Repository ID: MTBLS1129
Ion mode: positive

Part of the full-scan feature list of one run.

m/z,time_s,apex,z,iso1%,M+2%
741.702,199,4.7e3,3,117,-
741.712,199,4.4e3,3,125,-
700.861,199,3.4e3,2,95,-
285.131,199,1.5e4,1,13,-
666.854,199,8.6e3,2,75,-
472.278,199,3.4e3,-,-,-
185.114,200,1.6e4,-,-,-
712.010,200,9.2e3,-,-,-
247.086,200,5.6e3,-,-,-
369.145,200,4.0e3,-,-,-
869.817,200,3.4e3,-,-,-
987.477,200,3.3e3,2,86,-
940.522,200,3.1e3,-,-,-
725.015,200,3.1e3,-,-,-
846.272,200,2.0e4,-,-,-
939.958,200,1.7e4,-,-,-
769.612,200,1.2e4,-,-,-
766.779,200,1.0e4,-,-,-
906.012,200,6.6e3,-,-,-
906.194,200,5.6e3,-,-,-
743.396,200,4.1e3,3,100,-
712.370,200,3.9e3,-,-,-
944.066,200,3.7e3,-,-,-
767.086,200,3.4e3,-,-,-
939.848,200,1.5e4,-,-,-
830.596,200,9.8e3,-,-,-
940.298,200,8.0e3,-,-,-
766.933,200,7.8e3,-,-,-
712.225,200,6.1e3,-,-,-
996.512,200,5.0e3,-,-,-
650.978,201,1.8e4,-,-,-
651.132,201,1.5e4,-,-,-
939.740,201,1.4e4,-,-,-
705.562,201,1.1e4,-,-,-
712.153,201,7.3e3,-,-,-
939.518,201,4.5e3,-,-,-
741.621,201,3.4e3,3,109,-
940.185,201,1.1e4,-,-,-
858.412,201,9.2e3,-,-,-
939.628,201,8.2e3,-,-,-
715.509,201,7.7e3,2,46,-
715.847,201,4.7e3,-,-,-
772.698,201,3.9e3,-,-,-
858.611,201,8.0e3,-,-,-
858.211,201,7.3e3,1,22,-
715.345,201,6.1e3,3,121,-
858.812,201,5.8e3,-,-,-
940.409,201,4.4e3,-,-,-
849.965,201,4.1e3,-,-,-
858.011,201,3.7e3,-,-,-
859.014,201,3.3e3,-,-,-
833.003,201,1.7e4,-,-,-
240.150,201,1.6e4,-,-,-
693.999,201,1.1e4,3,102,-
833.202,201,9.8e3,-,-,-
832.396,201,7.1e3,-,-,-
694.503,201,7.1e3,-,-,-
944.172,201,3.2e3,-,-,-
832.801,202,2.0e4,-,-,-
832.601,202,1.7e4,1,25,-
694.169,202,1.3e4,-,-,-
833.405,202,6.6e3,-,-,-
693.837,202,5.3e3,1,45,-
840.388,202,4.6e3,-,-,-
840.588,202,3.9e3,-,-,-
700.492,202,3.5e3,-,-,-
700.655,202,3.3e3,-,-,-
940.073,202,1.6e4,-,-,-
840.200,202,3.3e3,-,-,-
961.373,202,6.0e3,2,85,-
628.599,202,5.6e3,3,100,-
481.188,202,4.9e3,2,71,-
481.441,202,4.5e3,2,42,-
953.376,202,3.5e3,2,92,-
641.249,203,1.5e4,3,101,-
594.550,203,5.2e3,2,44,-
639.027,203,5.0e3,3,84,-
653.902,203,4.8e3,3,92,-
594.297,203,4.5e3,2,87,-
887.947,203,3.4e3,-,-,-
663.859,203,3.1e3,-,-,-
653.894,203,4.3e3,3,103,-
887.782,203,4.3e3,-,-,-
282.907,203,3.6e3,-,-,-
257.979,203,6.7e3,-,-,-
664.929,203,4.6e3,3,94,-
977.912,204,8.5e3,2,88,-
726.914,204,6.7e3,2,46,-
726.663,204,4.3e3,2,139,-
997.385,204,3.1e3,-,-,-
830.358,204,8.1e3,-,-,-
999.006,204,4.2e3,-,-,-
991.567,204,5.2e3,-,-,-
922.619,204,4.7e3,-,-,-
199.188,204,4.4e3,-,-,-
922.397,204,3.8e3,3,106,-
655.343,205,1.8e4,1,33,8
933.005,205,1.1e4,-,-,-
754.964,205,6.4e3,-,-,-
922.508,205,4.9e3,-,-,-
